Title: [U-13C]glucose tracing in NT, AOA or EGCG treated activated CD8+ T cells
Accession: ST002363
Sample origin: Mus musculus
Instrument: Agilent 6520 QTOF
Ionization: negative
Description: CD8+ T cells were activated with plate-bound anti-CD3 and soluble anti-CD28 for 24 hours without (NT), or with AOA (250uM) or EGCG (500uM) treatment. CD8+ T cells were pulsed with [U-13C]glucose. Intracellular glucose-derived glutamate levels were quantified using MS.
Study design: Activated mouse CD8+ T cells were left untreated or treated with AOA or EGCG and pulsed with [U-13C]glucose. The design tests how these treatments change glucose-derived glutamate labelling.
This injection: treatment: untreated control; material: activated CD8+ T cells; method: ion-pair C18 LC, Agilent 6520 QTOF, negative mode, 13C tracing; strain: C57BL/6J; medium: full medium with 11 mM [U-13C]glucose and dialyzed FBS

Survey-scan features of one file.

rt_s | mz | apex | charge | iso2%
385 | 911.352 | 1.5e3 | - | -
385 | 1138.605 | 1.5e3 | - | -
385 | 878.691 | 1.4e3 | - | -
385 | 831.377 | 1.4e3 | - | -
385 | 886.022 | 1.3e3 | - | -
385 | 864.037 | 1.3e3 | - | -
385 | 222.047 | 1.3e3 | - | -
385 | 933.329 | 1.2e3 | - | -
385 | 991.323 | 1.2e3 | - | -
385 | 1220.567 | 1.2e3 | - | -
385 | 996.661 | 4.7e3 | 1 | 26
385 | 767.735 | 4.6e3 | - | -
385 | 827.714 | 3.6e3 | - | -
385 | 1007.653 | 3.4e3 | - | -
385 | 947.673 | 3.3e3 | - | -
385 | 1078.622 | 2.8e3 | - | -
385 | 1067.631 | 2.5e3 | - | -
385 | 1127.611 | 1.7e3 | - | -
385 | 944.008 | 1.5e3 | - | -
385 | 1129.287 | 1.5e3 | - | -
385 | 1016.653 | 1.4e3 | - | -
385 | 1063.966 | 1.4e3 | - | -
385 | 871.365 | 1.2e3 | - | -
385 | 1031.307 | 1.2e3 | - | -
386 | 1176.599 | 2.8e3 | - | -
386 | 1116.620 | 2.2e3 | - | -
386 | 922.028 | 2.2e3 | - | -
386 | 652.800 | 2.1e3 | - | -
386 | 969.342 | 2.1e3 | - | -
386 | 1009.328 | 2.0e3 | - | -
386 | 1067.318 | 2.0e3 | - | -
386 | 1081.972 | 2.0e3 | - | -
386 | 1041.987 | 2.0e3 | - | -
386 | 1121.958 | 1.7e3 | - | -
386 | 904.021 | 1.7e3 | - | -
386 | 889.367 | 1.6e3 | - | -
386 | 1296.557 | 1.6e3 | - | -
386 | 929.358 | 1.5e3 | - | -
386 | 1214.599 | 1.5e3 | - | -
386 | 1049.315 | 1.5e3 | - | -
386 | 1023.981 | 1.4e3 | - | -
386 | 1216.586 | 1.3e3 | - | -
386 | 1234.583 | 1.3e3 | - | -
386 | 983.995 | 1.3e3 | - | -
386 | 1187.591 | 1.3e3 | - | -
386 | 1267.248 | 1.3e3 | - | -
386 | 436.866 | 1.3e3 | - | -
386 | 849.382 | 1.2e3 | - | -
386 | 603.812 | 4.8e3 | - | -
386 | 723.770 | 4.8e3 | - | -
386 | 843.730 | 4.7e3 | - | -
386 | 318.876 | 4.5e3 | - | -
386 | 1154.618 | 4.1e3 | - | -
386 | 412.882 | 4.1e3 | - | -
386 | 903.709 | 3.9e3 | - | -
386 | 1094.637 | 3.7e3 | 1 | 37
386 | 1105.630 | 3.5e3 | 1 | -
386 | 963.689 | 3.3e3 | - | -
386 | 994.673 | 2.6e3 | - | -
386 | 954.685 | 2.6e3 | - | -
386 | 1023.669 | 2.5e3 | - | -
386 | 1274.573 | 2.5e3 | - | -
386 | 196.950 | 2.5e3 | - | -
386 | 987.345 | 2.5e3 | - | -
386 | 892.717 | 2.5e3 | - | -
386 | 1017.972 | 2.3e3 | 1 | -
386 | 947.357 | 2.3e3 | - | -
386 | 1074.644 | 2.2e3 | - | -
386 | 1083.648 | 2.2e3 | - | -
386 | 1165.608 | 2.1e3 | - | -
386 | 1027.330 | 2.1e3 | - | -
386 | 962.013 | 2.1e3 | - | -
386 | 1001.999 | 2.0e3 | - | -
386 | 1114.632 | 2.0e3 | - | -
386 | 907.370 | 2.0e3 | - | -
386 | 1161.946 | 1.9e3 | - | -
386 | 874.713 | 1.8e3 | - | -
386 | 1201.931 | 1.8e3 | - | -
386 | 882.042 | 1.7e3 | - | -
386 | 1147.289 | 1.7e3 | - | -
386 | 1012.677 | 1.7e3 | - | -
386 | 1089.299 | 1.6e3 | - | -
386 | 1169.271 | 1.6e3 | - | -
386 | 896.697 | 1.5e3 | - | -
386 | 505.837 | 1.5e3 | - | -
386 | 1194.603 | 1.5e3 | - | -
386 | 980.015 | 1.5e3 | - | -
386 | 1143.628 | 1.5e3 | - | -
386 | 1225.587 | 1.4e3 | - | -
386 | 976.669 | 1.4e3 | - | -
386 | 1059.987 | 1.4e3 | - | -
386 | 940.031 | 1.3e3 | - | -
386 | 772.759 | 1.3e3 | - | -
386 | 1019.999 | 1.3e3 | - | -
386 | 900.046 | 1.3e3 | - | -
386 | 178.939 | 1.3e3 | - | -
386 | 1249.241 | 1.2e3 | - | -
386 | 832.735 | 1.2e3 | - | -
386 | 1132.636 | 1.2e3 | - | -
386 | 1241.919 | 1.2e3 | - | -
386 | 1314.561 | 1.2e3 | - | -
386 | 1281.902 | 1.2e3 | - | -
386 | 1227.262 | 1.2e3 | - | -
386 | 296.894 | 4.5e3 | - | -
386 | 197.039 | 3.1e3 | - | -
386 | 1107.296 | 1.6e3 | - | -
386 | 856.706 | 1.5e3 | - | -
386 | 316.909 | 1.5e3 | - | -
386 | 287.052 | 1.4e3 | - | -
386 | 290.062 | 1.2e3 | - | -
386 | 248.077 | 3.5e3 | - | -
386 | 114.026 | 2.6e3 | - | -
386 | 289.056 | 1.4e3 | - | -
386 | 201.071 | 1.4e3 | - | -
386 | 250.084 | 1.3e3 | - | -
386 | 249.080 | 1.3e3 | - | -
387 | 277.032 | 3.2e3 | - | -
387 | 179.055 | 2.6e3 | - | -
387 | 931.662 | 1.3e3 | - | -
387 | 544.950 | 3.3e3 | - | -
387 | 215.032 | 1.9e3 | - | -
387 | 110.045 | 1.4e3 | - | -
387 | 593.849 | 1.4e3 | - | -
387 | 631.761 | 1.4e3 | - | -
387 | 746.774 | 1.2e3 | - | -
387 | 184.072 | 4.7e3 | - | -
387 | 642.751 | 4.2e3 | - | -
387 | 124.007 | 3.4e3 | - | -
387 | 566.932 | 2.7e3 | - | -
387 | 424.994 | 2.6e3 | - | -
387 | 230.077 | 2.0e3 | - | -
387 | 926.647 | 1.5e3 | - | -
387 | 402.834 | 1.5e3 | - | -
387 | 436.070 | 1.3e3 | - | -
387 | 89.041 | 1.3e3 | - | -
387 | 822.688 | 1.2e3 | - | -
387 | 664.813 | 1.2e3 | - | -
387 | 1024.621 | 1.2e3 | - | -
388 | 105.037 | 4.4e3 | - | -
388 | 74.024 | 3.8e3 | - | -
388 | 380.851 | 3.4e3 | - | -
388 | 136.051 | 2.1e3 | - | -
388 | 560.788 | 2.1e3 | - | -
388 | 186.939 | 1.8e3 | - | -
388 | 664.733 | 1.8e3 | - | -
388 | 260.892 | 1.7e3 | - | -
388 | 377.142 | 1.5e3 | - | -
388 | 784.692 | 2.4e3 | - | -
388 | 544.773 | 2.0e3 | - | -
388 | 154.062 | 1.9e3 | - | -
388 | 702.725 | 1.2e3 | - | -
388 | 328.879 | 2.9e3 | - | -
388 | 464.852 | 1.5e3 | - | -
389 | 522.792 | 3.6e3 | - | -
389 | 448.839 | 3.1e3 | - | -
389 | 322.913 | 2.6e3 | - | -
389 | 532.840 | 1.4e3 | - | -
389 | 288.888 | 1.2e3 | - | -
389 | 396.864 | 2.2e3 | - | -
389 | 470.820 | 1.8e3 | - | -
389 | 390.899 | 1.3e3 | - | -
389 | 274.887 | 1.6e3 | - | -
389 | 710.735 | 1.4e3 | - | -
390 | 134.865 | 2.8e3 | - | -
390 | 180.974 | 1.6e3 | - | -
390 | 238.914 | 1.4e3 | - | -
390 | 378.135 | 1.4e3 | - | -
390 | 132.867 | 2.0e3 | - | -
391 | 132.944 | 1.4e3 | - | -
391 | 154.928 | 4.2e3 | - | -
391 | 470.821 | 1.4e3 | - | -
392 | 156.925 | 1.4e3 | - | -
392 | 394.846 | 1.4e3 | - | -
392 | 102.956 | 1.4e3 | - | -
393 | 361.094 | 1.3e3 | - | -
393 | 197.038 | 3.2e3 | - | -
393 | 296.082 | 1.2e3 | - | -
393 | 295.077 | 3.6e3 | - | -
393 | 112.021 | 1.4e3 | - | -
394 | 111.019 | 3.2e3 | - | -
394 | 625.873 | 1.8e3 | - | -
394 | 179.055 | 1.3e3 | - | -
394 | 133.012 | 1.2e3 | - | -
394 | 214.033 | 4.0e3 | 1 | -
394 | 249.038 | 3.6e3 | - | -
394 | 363.978 | 1.7e3 | - | -
394 | 529.911 | 1.2e3 | - | -
394 | 269.014 | 4.5e3 | - | -
394 | 505.921 | 4.2e3 | 1 | -
394 | 407.945 | 3.7e3 | - | -
394 | 435.037 | 2.2e3 | - | -
394 | 507.927 | 1.9e3 | - | -
394 | 168.027 | 1.8e3 | - | -
394 | 388.979 | 1.6e3 | - | -
394 | 409.952 | 1.6e3 | - | -
394 | 647.860 | 1.6e3 | - | -
394 | 578.991 | 1.5e3 | 1 | 62
394 | 389.977 | 1.4e3 | - | -
394 | 204.004 | 1.4e3 | - | -
394 | 290.999 | 1.2e3 | - | -
394 | 387.969 | 3.6e3 | - | -
394 | 457.020 | 2.7e3 | 1 | -
394 | 527.902 | 2.4e3 | - | -
394 | 289.993 | 2.3e3 | - | -
394 | 459.027 | 2.3e3 | - | -
394 | 271.022 | 2.2e3 | - | -
394 | 216.038 | 2.0e3 | - | -
394 | 437.046 | 1.9e3 | - | -
394 | 460.029 | 1.2e3 | - | -
395 | 337.062 | 4.3e3 | 1 | -
395 | 341.075 | 2.3e3 | - | -
395 | 340.073 | 1.9e3 | - | -
395 | 576.979 | 1.6e3 | - | -
395 | 342.080 | 1.6e3 | - | -
395 | 461.033 | 1.4e3 | 1 | -
395 | 323.105 | 1.4e3 | - | -
395 | 152.062 | 1.3e3 | - | -
395 | 439.054 | 1.2e3 | - | -
395 | 321.100 | 4.5e3 | - | -
395 | 131.046 | 3.8e3 | - | -
395 | 339.069 | 3.5e3 | - | -
395 | 322.103 | 3.0e3 | - | -
395 | 105.066 | 2.7e3 | - | -
395 | 359.047 | 1.2e3 | - | -
395 | 132.049 | 3.7e3 | - | -
395 | 131.047 | 3.6e3 | - | -
395 | 104.063 | 2.9e3 | - | -
395 | 687.938 | 1.5e3 | - | -
395 | 807.892 | 1.3e3 | - | -
395 | 567.976 | 2.5e3 | - | -
395 | 665.955 | 2.2e3 | - | -
395 | 499.098 | 1.6e3 | - | -
395 | 133.051 | 1.4e3 | - | -
395 | 569.982 | 1.3e3 | - | -
396 | 332.071 | 3.3e3 | 1 | -
396 | 450.023 | 2.9e3 | 1 | -
396 | 497.092 | 1.6e3 | 1 | -
396 | 452.029 | 1.2e3 | - | -
396 | 106.069 | 1.2e3 | - | -
396 | 679.105 | 1.6e3 | - | -
396 | 643.167 | 2.8e3 | 1 | -
396 | 779.089 | 2.8e3 | 1 | 76
396 | 681.111 | 1.5e3 | 1 | 73
396 | 665.147 | 1.2e3 | - | -
396 | 757.107 | 3.1e3 | 1 | 71
396 | 777.083 | 2.0e3 | 1 | -
396 | 288.066 | 1.3e3 | - | -
397 | 272.089 | 2.2e3 | 1 | -
397 | 755.100 | 2.1e3 | 1 | -
397 | 761.122 | 1.2e3 | 1 | 41
397 | 384.080 | 3.4e3 | - | -
397 | 386.085 | 1.6e3 | 1 | -
398 | 431.058 | 2.3e3 | 1 | -
398 | 432.052 | 1.3e3 | - | -
398 | 643.971 | 1.7e3 | - | -
398 | 667.959 | 1.4e3 | - | -
398 | 550.007 | 1.3e3 | - | -
398 | 154.976 | 1.3e3 | - | -
398 | 665.951 | 2.2e3 | 1 | -
398 | 785.912 | 1.3e3 | - | -
399 | 236.021 | 1.9e3 | 1 | -
399 | 305.995 | 1.6e3 | - | -
399 | 74.025 | 1.5e3 | - | -
400 | 357.969 | 2.8e3 | - | -
400 | 259.091 | 1.9e3 | - | -
400 | 203.067 | 1.8e3 | - | -
400 | 385.963 | 1.7e3 | - | -
400 | 318.877 | 1.2e3 | - | -
400 | 186.038 | 4.2e3 | - | -
400 | 154.928 | 2.7e3 | - | -
400 | 478.827 | 2.5e3 | - | -
400 | 477.927 | 1.4e3 | - | -
400 | 221.052 | 2.9e3 | - | -
400 | 696.763 | 3.4e3 | - | -
400 | 248.971 | 3.1e3 | - | -
400 | 232.943 | 2.8e3 | - | -
400 | 132.867 | 1.6e3 | - | -
401 | 816.721 | 2.2e3 | - | -
401 | 254.925 | 1.9e3 | - | -
401 | 266.904 | 1.2e3 | - | -
401 | 306.900 | 1.2e3 | - | -
401 | 347.929 | 1.8e3 | - | -
401 | 718.745 | 1.4e3 | - | -
401 | 284.915 | 3.3e3 | - | -
401 | 598.787 | 2.2e3 | - | -
401 | 957.970 | 2.6e3 | - | -
401 | 467.889 | 1.4e3 | - | -
401 | 180.974 | 1.2e3 | - | -
401 | 227.971 | 4.1e3 | - | -
401 | 226.979 | 1.4e3 | - | -
402 | 134.865 | 1.8e3 | - | -
402 | 205.991 | 1.8e3 | - | -
402 | 794.741 | 1.5e3 | - | -
402 | 113.989 | 4.7e3 | - | -
402 | 283.053 | 2.3e3 | - | -
402 | 124.007 | 1.5e3 | - | -
402 | 98.974 | 1.6e3 | - | -
402 | 132.944 | 1.4e3 | - | -
402 | 296.893 | 1.4e3 | - | -
402 | 412.882 | 1.2e3 | - | -
402 | 134.868 | 1.7e3 | - | -
402 | 226.983 | 1.4e3 | - | -
402 | 1017.970 | 1.3e3 | 1 | -
402 | 982.995 | 1.2e3 | - | -
403 | 210.963 | 3.2e3 | - | -
403 | 674.781 | 2.6e3 | - | -
404 | 192.023 | 3.0e3 | - | -
404 | 267.071 | 3.1e3 | 1 | -
404 | 276.101 | 3.0e3 | - | -
404 | 349.966 | 1.7e3 | - | -
404 | 335.129 | 1.5e3 | - | -
405 | 231.010 | 3.6e3 | - | -
405 | 372.955 | 1.5e3 | - | -
405 | 256.002 | 2.3e3 | - | -
405 | 491.906 | 2.1e3 | - | -
405 | 154.975 | 1.3e3 | - | -
405 | 371.947 | 4.6e3 | - | -
405 | 294.073 | 2.0e3 | 1 | -
405 | 374.959 | 1.7e3 | - | -
405 | 169.985 | 1.4e3 | - | -
405 | 234.020 | 2.4e3 | - | -
405 | 71.014 | 1.3e3 | - | -
405 | 493.913 | 1.2e3 | - | -
406 | 312.044 | 1.2e3 | - | -
406 | 117.013 | 4.5e3 | - | -
406 | 409.015 | 3.6e3 | - | -
406 | 114.018 | 3.6e3 | - | -
406 | 118.015 | 2.9e3 | - | -
406 | 91.050 | 2.0e3 | - | -
406 | 116.017 | 1.9e3 | - | -
406 | 447.085 | 1.8e3 | - | -
406 | 393.929 | 1.8e3 | 1 | -
406 | 446.085 | 1.6e3 | - | -
406 | 428.993 | 1.5e3 | - | -
406 | 431.001 | 1.4e3 | - | -
406 | 408.012 | 1.4e3 | - | -
406 | 442.069 | 1.3e3 | - | -
406 | 90.047 | 4.4e3 | - | -
406 | 446.081 | 2.1e3 | - | -
406 | 311.038 | 1.8e3 | - | -
406 | 445.078 | 1.7e3 | - | -
406 | 309.033 | 1.6e3 | - | -
406 | 89.044 | 3.8e3 | - | -
406 | 411.021 | 2.1e3 | - | -
406 | 412.022 | 1.3e3 | - | -
407 | 407.008 | 3.2e3 | - | -
407 | 373.955 | 2.6e3 | - | -
407 | 444.076 | 1.8e3 | - | -
407 | 410.017 | 2.8e3 | - | -
407 | 218.033 | 1.8e3 | - | -
407 | 316.125 | 1.6e3 | - | -
407 | 300.103 | 1.2e3 | - | -
407 | 314.118 | 3.5e3 | 1 | -
407 | 200.018 | 2.3e3 | - | -
407 | 275.088 | 1.4e3 | - | -
408 | 305.038 | 1.3e3 | - | -
408 | 273.970 | 1.6e3 | - | -
408 | 132.867 | 1.5e3 | - | -
410 | 198.917 | 3.3e3 | - | -
410 | 154.927 | 1.7e3 | - | -
410 | 389.937 | 1.4e3 | - | -
410 | 283.052 | 1.4e3 | - | -
410 | 226.981 | 1.7e3 | - | -
410 | 291.960 | 1.4e3 | - | -
410 | 284.915 | 1.3e3 | - | -
410 | 232.943 | 1.3e3 | - | -
410 | 134.867 | 1.5e3 | - | -
410 | 132.944 | 1.2e3 | - | -
411 | 116.928 | 1.4e3 | - | -
411 | 957.971 | 2.1e3 | 1 | -
411 | 426.035 | 4.5e3 | 1 | -
411 | 428.041 | 3.0e3 | - | -
411 | 269.978 | 2.6e3 | - | -
411 | 330.065 | 1.2e3 | - | -
412 | 311.091 | 3.4e3 | - | -
412 | 328.057 | 2.1e3 | - | -
412 | 509.095 | 1.8e3 | 1 | -
412 | 300.084 | 1.5e3 | - | -
412 | 345.008 | 1.4e3 | - | -
412 | 545.995 | 1.3e3 | - | -
412 | 511.101 | 1.3e3 | - | -
412 | 384.979 | 3.8e3 | - | -
412 | 192.022 | 3.0e3 | - | -
412 | 312.094 | 1.6e3 | - | -
412 | 203.020 | 3.0e3 | - | -
412 | 553.030 | 1.4e3 | - | -
412 | 233.075 | 1.4e3 | - | -
412 | 481.163 | 4.7e3 | - | -
412 | 248.053 | 3.8e3 | - | -
412 | 181.038 | 2.2e3 | - | -
412 | 171.003 | 1.9e3 | - | -
412 | 272.087 | 1.7e3 | - | -
413 | 109.041 | 2.2e3 | - | -
413 | 148.068 | 2.2e3 | - | -
413 | 474.151 | 1.7e3 | - | -
413 | 149.072 | 1.5e3 | - | -
413 | 329.083 | 1.4e3 | - | -
413 | 544.174 | 3.4e3 | 1 | -
413 | 477.008 | 2.4e3 | - | -
413 | 525.102 | 2.0e3 | - | -
